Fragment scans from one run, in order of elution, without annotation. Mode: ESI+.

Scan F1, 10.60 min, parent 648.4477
117.0968 133
175.1395 100
216.9282 79
380.2510 78
389.2551 108
438.2838 67
447.2959 101
467.3149 73
467.8180 68
496.3333 120
583.4000 88
646.4280 125
646.9335 77
648.4470 999

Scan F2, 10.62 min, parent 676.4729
117.0977 739
175.1374 868
409.2746 732
409.7706 598
438.2902 718
438.7898 711
467.3178 689
496.3314 999
511.3379 591
554.3735 799
554.8804 682
612.4135 678
635.4186 650
673.7127 768

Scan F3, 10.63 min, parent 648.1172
117.0964 128
175.1378 95
313.2039 79
380.2508 74
409.2685 63
438.2945 63
447.3001 75
467.3143 99
496.3311 71
525.3580 109
621.4185 79
644.9418 71
646.4333 107
648.1104 999

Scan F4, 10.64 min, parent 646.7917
117.0975 999
158.9696 395
175.1369 412
216.9262 337
233.1786 431
380.2479 387
389.2527 343
438.2889 687
447.2953 410
467.3159 468
621.4223 364
644.4391 393
644.6960 468
645.2018 337

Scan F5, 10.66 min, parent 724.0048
117.0968 850
175.1389 479
216.9307 476
218.9236 631
226.9530 488
233.1821 606
424.2776 415
447.2981 431
541.3502 447
641.4427 444
720.9969 717
721.2376 999
721.4972 980
721.7478 596

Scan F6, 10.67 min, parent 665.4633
117.0973 279
226.9555 245
410.2616 215
438.2867 230
447.3014 221
467.3065 249
496.3279 239
554.3776 252
662.4519 618
662.7081 999
662.9581 938
663.1075 273
663.2076 344
663.4548 416

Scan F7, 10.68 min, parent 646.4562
117.0969 999
175.1379 717
216.9281 477
233.1765 507
389.2485 513
447.2953 838
467.3152 550
496.3303 598
525.3583 550
525.8587 525
554.3766 568
644.4274 489
644.6940 959
644.9409 914

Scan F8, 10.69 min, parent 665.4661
226.9568 283
409.2720 213
438.2957 292
447.3004 190
467.3159 229
547.3621 183
554.3724 198
563.3783 191
662.4559 657
662.7090 727
662.9561 999
663.1251 187
663.2077 346
663.4568 268

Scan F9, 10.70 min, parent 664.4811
115.0819 218
117.0975 208
175.1365 275
226.9561 265
389.2557 212
410.2675 198
438.2932 285
460.3022 213
467.3134 305
496.3359 271
525.3541 236
662.4513 426
662.7071 999
662.9592 500

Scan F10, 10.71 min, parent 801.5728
117.0965 744
186.1310 529
409.2720 574
438.2899 653
447.2961 574
467.3131 695
496.3379 999
505.3378 694
525.3533 540
583.3883 527
612.4209 516
737.5034 677
783.8805 778
795.5419 519

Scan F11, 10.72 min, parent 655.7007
216.9284 94
226.9562 150
417.2697 82
438.2899 70
446.2878 84
447.2979 68
467.3125 98
489.3239 81
554.3774 79
651.9516 77
652.1952 290
652.4424 246
652.6998 83
655.6985 999

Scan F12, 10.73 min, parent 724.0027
87.0501 851
99.0833 452
117.0962 999
175.1393 603
226.9574 565
540.3621 484
554.8740 452
584.3884 474
585.3898 443
703.7331 534
720.9870 465
721.2381 531
721.4858 581
722.0001 493

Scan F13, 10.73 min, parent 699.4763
226.9575 114
380.2526 142
409.2748 103
438.2947 105
533.3513 107
540.3599 103
554.3737 119
554.8789 128
583.3977 111
679.4594 105
696.8157 147
697.1489 159
697.4543 146
699.4817 999

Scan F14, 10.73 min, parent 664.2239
117.0975 398
226.9563 286
233.1781 292
389.2542 273
439.2820 303
467.3113 408
496.3375 472
497.3267 300
525.3539 406
526.3470 300
554.3710 377
555.3680 423
662.4563 585
662.7072 999

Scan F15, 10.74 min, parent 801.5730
117.0971 999
233.1790 577
380.2506 611
409.2711 947
438.2913 685
447.2975 699
467.3117 748
496.3309 668
505.3358 643
525.3577 627
554.3754 654
621.4149 576
783.8832 673
795.5436 699

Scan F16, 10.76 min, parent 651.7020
409.2686 210
438.2887 224
447.2959 143
467.3185 150
496.3345 217
525.3519 195
554.3761 255
554.8735 169
648.1027 370
648.4367 566
648.7781 635
649.1068 212
649.4390 172
651.7012 999

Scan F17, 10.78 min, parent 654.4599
117.0939 89
186.1296 112
216.9252 93
226.9593 86
405.2482 91
467.3153 86
505.3356 85
525.8500 102
533.3545 98
651.4453 705
651.6971 999
651.9479 851
652.1986 365
652.4531 249

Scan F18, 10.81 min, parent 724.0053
87.0511 565
115.0831 479
117.0962 832
157.1085 485
157.1288 512
175.1393 485
186.1283 649
216.9260 470
226.9577 999
438.2953 500
453.2999 493
547.3695 467
720.4667 667
721.4978 736

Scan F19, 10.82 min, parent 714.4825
366.2381 125
438.2902 126
446.2906 124
496.3330 88
525.3525 118
525.8597 88
554.3728 106
591.3897 97
635.4194 100
649.4355 98
698.9823 110
699.4706 102
710.9835 91
714.4844 999

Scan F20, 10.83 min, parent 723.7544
87.0499 558
117.0965 999
133.0900 494
157.1273 561
175.1376 958
216.9265 835
409.2692 555
432.2720 543
483.3052 488
496.3333 526
703.2264 582
720.4738 497
721.2432 535
721.4792 784

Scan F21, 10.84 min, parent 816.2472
99.0861 477
117.0952 575
175.1396 999
460.3007 409
467.3134 881
489.3235 577
491.3212 433
496.3292 566
518.3444 475
547.3598 455
576.3804 471
612.4133 451
781.5234 548
814.5333 500

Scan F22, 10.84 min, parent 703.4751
117.0987 159
158.9690 132
226.9569 243
410.2629 123
417.2490 105
446.2907 115
468.3076 106
540.3788 92
688.7177 100
699.7098 97
699.9730 242
700.2274 138
700.4653 133
703.4784 999

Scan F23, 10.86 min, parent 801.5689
117.0963 573
175.1368 679
380.2533 636
409.2699 739
438.2893 999
447.2978 557
467.3114 852
496.3336 960
505.3354 649
525.3506 636
621.4189 576
679.4592 533
737.5008 708
795.5478 592

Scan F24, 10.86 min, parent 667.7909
117.0971 191
226.9533 200
389.2501 152
409.2664 162
410.2605 169
438.2874 142
467.3123 148
496.3286 149
496.8365 153
525.3513 142
554.3738 137
555.3634 153
666.2059 148
667.7896 999

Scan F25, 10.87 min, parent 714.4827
133.0911 77
175.1377 115
216.9267 85
380.2525 147
402.2568 72
447.2963 88
467.3141 90
505.3300 84
562.3751 78
591.3928 79
613.4072 70
699.4755 71
712.4810 72
714.4822 999

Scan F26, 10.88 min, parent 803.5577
117.0966 129
380.2488 143
409.2697 157
438.2921 245
447.2959 112
467.3112 192
467.8137 112
496.3328 186
496.8345 134
525.3526 184
554.3722 182
583.3914 112
795.5423 121
803.5571 999

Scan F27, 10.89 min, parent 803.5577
117.0975 96
186.1289 104
409.2709 198
438.2914 218
447.2947 153
467.3103 229
496.3320 174
525.3530 162
525.8572 151
554.3730 179
583.3950 104
621.4208 101
795.5422 111
803.5563 999

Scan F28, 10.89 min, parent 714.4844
87.0503 79
115.0800 81
117.0950 127
133.0931 88
175.1398 82
186.1284 82
380.2517 97
447.2802 88
453.2942 100
467.8148 79
496.3273 88
505.3305 130
699.2325 83
714.4845 999

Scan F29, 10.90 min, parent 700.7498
117.0969 138
158.9685 123
175.1387 127
226.9563 207
380.2475 145
409.2746 161
431.2875 153
446.2912 162
468.3026 134
525.3533 131
591.3915 182
698.4510 372
698.9745 707
699.2312 999

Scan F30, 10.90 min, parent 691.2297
117.0965 164
158.9723 129
175.1387 187
226.9582 152
496.3318 131
667.4422 159
667.7963 129
687.9687 584
688.2234 999
688.4698 925
688.7208 993
688.9719 529
689.2159 380
689.4600 318

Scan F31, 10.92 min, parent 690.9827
117.0962 173
216.9265 233
226.9570 325
409.2697 131
496.3322 136
668.1144 133
677.7100 145
687.9681 725
688.2216 793
688.4697 999
688.7191 916
688.9675 477
689.2195 310
689.4537 246

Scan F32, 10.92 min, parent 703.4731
115.0807 108
158.9712 91
175.1400 102
186.1292 89
226.9552 166
424.2708 92
453.7984 98
467.3059 106
547.3640 88
562.3723 97
642.4237 90
699.9746 109
700.2233 80
703.4806 999

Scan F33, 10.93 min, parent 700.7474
87.0510 166
99.0863 179
117.0967 221
157.1266 182
226.9572 395
380.2467 157
389.2533 177
525.3562 184
612.4191 180
679.4675 163
681.4519 170
698.4509 511
698.9683 626
699.2269 999

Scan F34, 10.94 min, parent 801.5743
117.0970 759
175.1397 603
380.2509 591
389.2562 521
409.2675 584
438.2912 860
447.2958 626
467.3143 999
496.3336 645
505.3369 518
525.3583 708
554.3743 697
737.5103 517
795.5461 677

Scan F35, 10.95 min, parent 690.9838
117.0982 155
216.9272 152
226.9563 198
409.2747 117
438.2999 152
467.3180 141
687.4775 175
687.9726 765
688.2260 927
688.4725 999
688.7206 727
688.9706 553
689.2306 205
689.4584 278

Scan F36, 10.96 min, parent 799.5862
117.0973 699
175.1374 562
380.2514 441
389.2537 551
409.2700 787
438.2913 839
438.7953 445
447.2948 653
467.3130 945
496.3320 999
525.3541 709
554.3765 629
737.5062 546
795.5411 605

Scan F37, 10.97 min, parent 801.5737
117.0970 809
175.1384 675
409.2715 648
438.2917 847
447.2948 714
467.3120 999
496.3332 831
505.3399 621
525.3552 888
554.3743 626
621.4189 591
679.4666 568
737.5065 521
795.5452 714

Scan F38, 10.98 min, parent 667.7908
87.0503 250
117.0974 257
226.9537 241
380.2520 193
409.2660 188
438.2907 236
447.2994 199
467.3121 185
496.3367 301
554.3773 228
555.3688 209
665.9600 259
666.2134 501
667.7906 999

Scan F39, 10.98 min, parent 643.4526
108.0919 148
216.9276 139
447.3012 160
467.3101 153
496.3373 184
496.8340 134
525.3586 140
540.3552 168
583.3962 137
640.3625 148
640.4140 999
640.9185 806
641.4238 436
641.9251 264

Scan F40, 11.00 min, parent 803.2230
117.0972 92
186.1289 91
380.2487 103
409.2696 116
438.2928 151
447.2967 90
467.3128 175
496.3361 150
496.8348 90
525.3531 127
554.3735 132
583.3946 113
795.5479 104
803.2238 999

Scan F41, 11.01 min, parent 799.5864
117.0967 490
175.1378 591
389.2546 486
409.2704 645
438.2906 999
438.7926 596
447.2969 666
467.3121 999
496.3318 773
525.3547 726
554.3744 556
554.8772 500
737.5024 466
795.5429 565

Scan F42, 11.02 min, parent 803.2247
117.0967 95
389.2544 94
409.2693 128
438.2909 178
447.2927 91
467.3121 143
496.3288 166
525.3501 104
554.3759 96
563.3787 80
621.4202 77
679.4591 79
737.5034 101
803.2227 999

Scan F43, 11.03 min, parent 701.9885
87.0505 184
157.1268 170
158.9685 205
226.9563 418
467.3103 170
496.3222 173
688.2200 167
698.4489 406
698.9713 627
699.2264 689
699.4724 999
699.7305 728
699.9756 456
700.4780 215

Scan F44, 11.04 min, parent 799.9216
380.2499 750
409.2711 710
438.2908 999
447.2956 667
467.3087 831
467.8154 614
496.3317 762
496.8313 599
505.3360 591
525.3541 776
554.3723 704
583.3939 659
737.4994 618
795.5406 613

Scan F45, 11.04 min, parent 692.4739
87.0508 104
99.0872 113
133.0906 119
216.9263 131
226.9557 115
409.2695 209
438.2912 129
491.3229 94
496.3214 128
505.3390 102
525.3527 94
688.9725 151
689.4430 146
692.4713 999

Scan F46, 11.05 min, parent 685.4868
87.0508 534
99.0870 405
117.0963 982
175.1390 575
216.9294 747
233.1789 999
255.1613 383
313.2039 380
447.2959 542
487.3275 413
511.3363 512
525.3512 665
681.9655 807
683.4475 391

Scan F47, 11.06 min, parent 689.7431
117.0976 97
226.9558 135
467.3139 94
496.3361 91
525.3514 95
686.1205 248
686.4584 358
686.7996 999
687.1386 926
687.4755 587
687.8095 247
687.9712 370
688.1471 97
688.2225 587

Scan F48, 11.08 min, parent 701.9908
117.0968 425
157.1300 274
175.1374 348
226.9556 999
409.2692 379
431.2818 263
438.2950 363
447.2974 353
698.4576 353
698.9655 857
699.2301 825
699.4756 985
699.7270 349
699.9819 387

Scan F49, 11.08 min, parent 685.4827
87.0509 562
117.0975 999
175.1387 529
186.1300 400
226.9565 455
233.1801 534
380.2522 280
409.2723 325
419.2697 293
438.2936 306
496.3321 328
563.3777 288
681.9706 437
683.9525 287

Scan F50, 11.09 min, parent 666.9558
87.0499 154
99.0863 110
158.9684 137
226.9567 294
380.2523 247
389.2550 122
409.2687 121
438.7952 114
496.3312 184
525.3553 191
526.3495 118
554.3728 139
612.4159 146
666.9540 999

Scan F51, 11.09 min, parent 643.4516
157.1254 130
380.7513 142
438.2902 290
447.2939 154
467.3049 164
468.3257 135
525.3514 183
569.3765 133
569.8800 208
583.3951 130
612.4163 135
640.4151 999
640.9269 629
641.4197 521

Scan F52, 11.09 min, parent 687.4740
87.0500 515
117.0960 340
157.1269 271
175.1373 430
203.1355 242
216.9281 246
233.1782 269
313.2001 204
431.2828 262
438.2899 222
447.2942 240
583.4036 204
679.4630 234
687.4695 999

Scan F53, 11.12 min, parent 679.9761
87.0504 229
117.0964 209
216.9266 207
226.9536 256
467.3106 267
496.3326 240
676.9684 559
677.2200 739
677.4089 754
677.4651 999
677.7120 877
677.9662 566
678.2159 212
678.4113 414

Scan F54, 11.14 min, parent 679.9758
117.0965 227
175.1390 214
216.9273 213
409.2703 218
641.4366 194
676.9655 427
677.2177 874
677.4144 709
677.4653 999
677.7131 681
677.9651 325
678.2158 223
678.4114 279
678.4595 248

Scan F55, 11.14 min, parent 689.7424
99.0867 81
175.1392 90
226.9555 107
467.3115 81
496.3289 88
686.1216 291
686.4555 580
686.7977 999
687.1371 766
687.4696 375
687.8065 195
687.9736 275
688.1484 79
688.2203 359

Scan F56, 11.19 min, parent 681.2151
87.0511 83
117.0964 103
175.1387 106
216.9252 102
409.2726 72
496.3345 96
583.8942 74
607.3930 70
612.4200 71
677.7126 214
677.9614 85
678.4209 89
679.4545 113
681.2162 999

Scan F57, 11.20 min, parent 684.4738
87.0499 100
186.1325 90
226.9565 110
389.2508 67
438.2930 88
525.3533 68
554.8771 72
679.4564 66
680.9627 524
681.2149 999
681.4666 857
681.7205 659
681.9637 175
682.2210 126

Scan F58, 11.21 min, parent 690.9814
117.0977 224
216.9256 234
226.9566 360
409.2748 238
505.3391 214
525.3605 232
612.4177 248
687.4711 902
687.8076 301
687.9739 721
688.2245 880
688.4746 999
688.7259 387
689.4365 235

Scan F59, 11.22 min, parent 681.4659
87.0515 83
117.0940 106
233.1807 90
409.2732 85
438.2965 103
447.2944 109
453.2993 82
467.3092 131
583.3926 91
607.4014 82
612.4162 80
678.4135 166
679.4633 122
681.4648 999

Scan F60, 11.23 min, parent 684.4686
87.0511 81
117.0965 122
175.1372 69
216.9288 56
226.9562 90
554.3729 51
680.9646 563
681.2137 999
681.4661 982
681.7171 581
681.9699 336
682.2134 110
682.4694 55
684.4592 58

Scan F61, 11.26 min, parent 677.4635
175.1360 271
351.2288 235
409.2712 205
409.7713 192
467.3148 280
496.3338 319
525.8566 251
554.3771 339
583.3947 312
584.3910 280
605.4064 196
675.4391 195
675.9484 377
677.4619 999

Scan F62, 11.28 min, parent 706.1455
87.0508 142
226.9562 161
688.2247 78
691.9702 111
692.2125 94
692.4702 100
692.7264 78
702.9761 756
703.2261 999
703.4794 790
703.7298 554
703.9744 275
704.4799 103
706.1430 495

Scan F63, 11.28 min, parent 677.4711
117.0978 520
157.1275 514
409.2672 598
438.2921 999
447.2906 507
468.3132 474
496.3314 702
496.8291 469
525.3539 738
576.3874 509
613.4229 492
634.9356 480
675.4532 636
675.9569 525

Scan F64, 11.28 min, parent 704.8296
87.0503 141
117.0954 86
226.9572 237
409.2712 81
438.2921 98
467.3107 109
688.2297 63
691.9690 79
692.2228 84
692.4758 66
702.4872 92
702.7369 136
702.9784 660
703.2257 999

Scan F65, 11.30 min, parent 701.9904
87.0522 884
117.0974 739
157.1297 385
158.9686 337
186.1298 320
226.9564 958
233.1800 342
438.2919 310
467.3156 377
496.3375 353
698.4538 701
698.9641 884
699.2252 430
699.4722 999

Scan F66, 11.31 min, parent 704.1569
87.0505 742
117.0972 452
157.1265 277
158.9675 236
175.1373 344
203.1329 236
226.9573 999
438.2938 283
467.3109 274
583.3989 263
670.4523 229
679.4551 255
692.2223 255
702.4786 305

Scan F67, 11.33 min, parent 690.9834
117.0964 230
226.9574 524
409.2701 319
438.2931 230
467.3114 349
519.3362 251
554.3743 306
612.4153 241
687.4739 324
687.9739 719
688.2205 999
688.4731 864
688.7225 559
689.4488 231

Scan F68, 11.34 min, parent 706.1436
87.0503 185
117.0963 109
203.1324 101
226.9568 247
692.2202 112
692.4747 93
702.7414 123
702.9789 490
703.2281 802
703.4785 602
703.7312 334
703.9843 191
704.4743 111
706.1439 999

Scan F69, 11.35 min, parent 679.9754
117.0964 233
175.1370 229
409.2696 286
467.3147 280
468.3024 223
496.3370 213
642.4312 225
676.9617 745
677.2098 999
677.4142 759
677.4619 993
677.7148 673
677.9675 330
678.4046 390

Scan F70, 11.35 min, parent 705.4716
87.0508 296
117.0964 130
158.9685 103
203.1324 89
226.9559 359
690.4686 111
692.2225 137
702.4818 104
702.7371 231
702.9784 764
703.2245 999
703.4766 730
703.7300 389
705.4679 865

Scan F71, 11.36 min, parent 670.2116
87.0509 80
117.1000 63
226.9542 161
438.2892 68
467.3086 77
467.8164 63
496.3376 63
525.3534 91
666.7090 252
666.7809 70
666.9624 120
667.2009 75
667.4548 101
670.2075 999

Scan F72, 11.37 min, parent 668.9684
87.0502 118
158.9696 166
226.9570 264
447.2958 99
475.3073 104
525.3524 129
665.9572 742
666.2084 996
666.4598 999
666.7066 453
666.9590 235
667.1134 156
667.2037 124
667.4575 99

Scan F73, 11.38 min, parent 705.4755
87.0496 224
117.0964 133
158.9706 97
175.1378 92
226.9552 241
691.9727 83
692.2192 110
702.4879 116
702.7372 159
702.9803 585
703.2302 648
703.4749 606
703.7314 327
705.4686 999

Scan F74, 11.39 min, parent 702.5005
87.0501 464
117.0971 341
158.9691 355
175.1387 374
203.1333 533
226.9545 999
438.2941 305
447.2976 245
496.3300 267
525.3516 248
698.9584 722
699.2277 243
699.4674 351
699.9688 239

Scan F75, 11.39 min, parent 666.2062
158.9696 173
175.1378 161
226.9570 422
380.2503 181
438.2904 195
447.2901 168
467.3090 247
496.3322 242
504.3257 166
525.3572 324
525.8614 212
554.3755 221
583.9002 159
666.2094 999

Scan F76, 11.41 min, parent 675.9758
87.0505 578
186.1310 609
409.2692 561
439.2854 862
460.3039 654
467.3138 999
468.2997 558
489.3318 725
496.3317 619
505.3410 660
525.3469 551
526.3445 647
612.4272 725
621.4186 564

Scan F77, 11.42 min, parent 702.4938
87.0495 255
115.0823 294
117.0968 499
216.9286 286
226.9564 999
233.1783 254
438.2925 379
438.7971 254
467.3140 331
496.3266 334
496.8376 280
698.9583 494
699.4571 593
702.4850 406

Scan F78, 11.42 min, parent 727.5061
157.1286 235
216.9300 167
226.9551 192
453.2952 138
706.1500 267
706.4844 143
724.4995 624
724.7512 728
724.8168 254
724.9979 999
725.1516 415
725.2453 579
725.4889 511
725.8249 198

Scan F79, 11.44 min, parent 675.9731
117.0946 585
175.1413 598
186.1291 616
233.1761 494
409.2643 999
435.9530 515
438.2905 523
467.3098 670
496.3404 513
525.3530 551
525.8640 494
526.3538 624
612.4194 579
613.3988 510

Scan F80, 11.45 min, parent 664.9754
117.0973 565
158.9711 851
226.9554 854
409.2695 761
438.2912 733
467.3155 999
496.3363 590
525.3553 585
525.8502 571
554.3773 621
583.3975 714
583.9009 658
612.4161 675
621.4149 568

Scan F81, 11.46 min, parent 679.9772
447.2947 239
467.3097 295
496.3333 219
554.3809 219
555.3684 190
584.3879 196
613.4049 290
676.9642 722
677.2123 999
677.4098 706
677.4648 885
677.7203 731
677.9709 250
678.4149 372

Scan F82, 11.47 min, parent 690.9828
117.0965 458
216.9270 534
226.9552 539
409.2679 592
467.8137 416
525.3610 409
583.9016 449
641.4433 606
670.4500 597
687.9653 594
688.2209 999
688.4697 914
688.7281 456
689.4468 638

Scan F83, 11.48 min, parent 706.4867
87.0513 118
117.0963 124
158.9688 99
186.1302 86
226.9554 209
692.2267 99
692.4731 100
702.9771 275
703.2343 365
703.4839 409
703.7313 229
704.4775 118
704.9761 116
706.4855 999

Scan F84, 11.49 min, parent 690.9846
117.0956 280
216.9283 323
226.9555 999
438.2955 439
467.3136 255
496.3309 330
496.8363 259
670.4584 326
670.9601 249
687.9742 500
688.2213 696
688.4697 383
688.7263 301
689.4518 444

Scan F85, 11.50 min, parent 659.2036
158.9674 118
175.1393 82
216.9284 137
226.9576 148
233.1835 100
438.3005 93
467.8157 102
482.3219 88
496.3309 116
511.3435 79
525.3555 95
540.8565 83
583.4028 93
659.2016 999

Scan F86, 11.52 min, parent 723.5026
87.0504 795
117.0967 440
175.1395 628
203.1333 474
216.9264 562
226.9557 999
233.1787 484
409.2696 575
439.2842 474
612.4092 493
703.2396 698
707.2411 437
707.4809 484
709.8195 609

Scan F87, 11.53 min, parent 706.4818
117.0981 106
226.9541 293
438.2881 88
460.3020 83
467.3153 85
692.2231 94
692.4783 197
702.9802 207
703.2285 426
703.4776 327
703.7415 170
704.4780 126
704.9761 117
706.4862 999

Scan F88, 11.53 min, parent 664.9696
158.9721 408
226.9551 999
389.2620 352
409.2746 337
415.9427 397
438.2900 546
447.2991 362
467.3173 531
496.3263 457
505.3344 350
525.3507 464
554.3751 542
583.3975 488
612.4205 378

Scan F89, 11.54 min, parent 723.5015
87.0506 999
115.0817 349
117.0974 589
175.1387 295
203.1342 577
216.9263 319
226.9540 545
467.3064 252
612.4254 297
681.4659 284
706.7426 461
706.9859 302
709.4810 489
721.4923 270

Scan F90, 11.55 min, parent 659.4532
117.0973 102
158.9698 90
216.9260 83
226.9568 209
366.2376 66
389.2581 103
409.2688 135
447.2938 81
467.3146 102
496.3240 155
525.3486 91
540.8652 85
621.4243 66
659.4525 999

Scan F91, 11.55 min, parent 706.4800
158.9694 157
226.9564 309
395.2514 117
467.3135 96
692.2224 126
692.4711 94
702.7279 110
702.9808 440
703.2280 423
703.4759 265
703.7305 137
704.4720 174
704.9743 153
706.4827 999

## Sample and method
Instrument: impact
Preparation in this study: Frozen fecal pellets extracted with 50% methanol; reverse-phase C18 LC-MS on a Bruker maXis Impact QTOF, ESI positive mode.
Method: LC-MS C18 positive ESI, maXis Impact
Run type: pooled QC
MassIVE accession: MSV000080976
